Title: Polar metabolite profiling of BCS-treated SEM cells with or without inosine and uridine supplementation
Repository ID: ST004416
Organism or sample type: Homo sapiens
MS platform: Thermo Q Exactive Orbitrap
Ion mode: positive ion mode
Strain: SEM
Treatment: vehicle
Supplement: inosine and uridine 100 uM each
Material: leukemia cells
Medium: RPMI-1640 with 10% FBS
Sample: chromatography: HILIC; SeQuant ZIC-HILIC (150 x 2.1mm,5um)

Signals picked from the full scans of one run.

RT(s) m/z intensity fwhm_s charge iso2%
7 420.116 8.8e4 18 - -
8 93.021 7.8e4 50 - -
8 248.222 6.2e4 9 - -
9 322.318 9.6e4 11 - -
9 103.086 8.7e4 9 - -
9 84.584 6.0e4 5 - -
10 74.060 8.5e4 99 - -
10 164.067 7.6e4 13 - -
10 341.360 6.1e4 10 - -
12 85.076 2.3e5 14 - -
12 100.076 6.3e4 91 - -
13 271.115 1.3e5 21 - -
13 73.716 6.7e4 80 - -
13 519.181 5.6e4 10 - -
14 751.408 9.1e4 30 - -
14 252.102 8.6e4 18 - -
14 475.414 8.3e4 90 - -
14 404.121 7.7e4 13 - -
14 538.163 7.6e4 30 - -
14 124.039 7.5e4 98 - -
14 391.960 6.1e4 57 - -
15 138.066 9.7e4 44 - -
15 127.112 5.6e4 22 - -
15 75.608 5.3e4 47 - -
16 283.078 7.4e5 25 - -
16 167.154 1.4e5 21 - -
16 223.217 8.5e4 15 - -
16 161.132 7.3e4 16 - -
16 682.422 4.7e4 20 - -
18 238.122 6.6e4 10 - -
19 195.186 1.4e5 15 - -
19 550.510 7.6e4 78 - -
19 287.090 5.7e4 21 - -
19 133.079 5.4e4 10 - -
19 651.471 5.2e4 65 - -
19 377.325 4.9e4 86 - -
20 152.047 8.5e4 98 - -
20 120.044 7.2e4 89 - -
20 686.437 6.2e4 37 - -
20 234.091 5.9e4 14 - -
20 196.170 5.5e4 8 - -
21 359.371 1.1e5 67 - -
21 413.021 5.8e4 46 - -
21 179.107 5.7e4 14 - -
21 396.916 5.3e4 37 - -
22 343.154 5.4e4 16 - -
24 156.081 2.0e5 20 - -
24 275.277 1.4e5 22 - -
24 620.491 1.1e5 99 - -
24 299.073 1.0e5 42 - -
24 367.132 6.5e4 28 - -
24 428.384 5.9e4 12 - -
24 173.137 5.9e4 10 - -
24 125.096 5.4e4 23 - -
25 184.112 1.2e5 17 - -
25 294.227 4.8e4 11 - -
25 258.170 4.7e4 19 - -
26 145.076 2.4e5 16 - -
26 330.336 2.2e5 41 1 -
27 358.367 4.1e5 83 - -
27 172.116 5.2e4 25 - -
27 222.112 4.8e4 16 - -
27 648.404 4.3e4 14 - -
28 274.274 8.5e5 24 - -
28 218.211 2.1e5 28 - -
28 200.128 7.1e4 94 - -
28 241.154 6.9e4 95 - -
28 403.232 5.8e4 26 - -
28 565.566 5.1e4 11 - -
28 114.055 4.9e4 10 - -
29 246.242 3.1e5 25 - -
29 261.121 7.6e4 90 - -
29 370.279 5.0e4 8 - -
31 224.164 5.3e4 36 - -
32 197.154 7.2e4 78 - -
32 90.091 5.2e4 13 - -
33 277.179 5.1e4 28 - -
33 386.326 4.5e4 10 - -
36 172.097 5.4e4 13 - -
36 297.242 4.8e4 47 - -
36 288.195 4.8e4 17 - -
37 382.876 4.5e4 6 - -
38 244.154 7.6e4 89 - -
38 294.206 5.4e4 53 - -
38 173.137 5.1e4 8 - -
39 263.081 1.6e5 43 - -
39 144.927 4.5e4 12 - -
40 440.943 5.0e4 36 - -
40 319.283 4.3e4 8 - -
42 448.363 5.8e4 18 - -
42 114.055 4.7e4 26 - -
43 576.534 4.9e4 14 - -
43 147.117 4.6e4 19 - -
43 586.540 4.3e4 19 - -
44 133.079 5.9e4 76 - -
45 194.154 4.8e4 22 - -
46 164.067 6.4e4 79 - -
48 647.502 9.4e4 38 - -
48 127.112 5.5e4 42 - -
48 796.539 5.3e4 34 - -
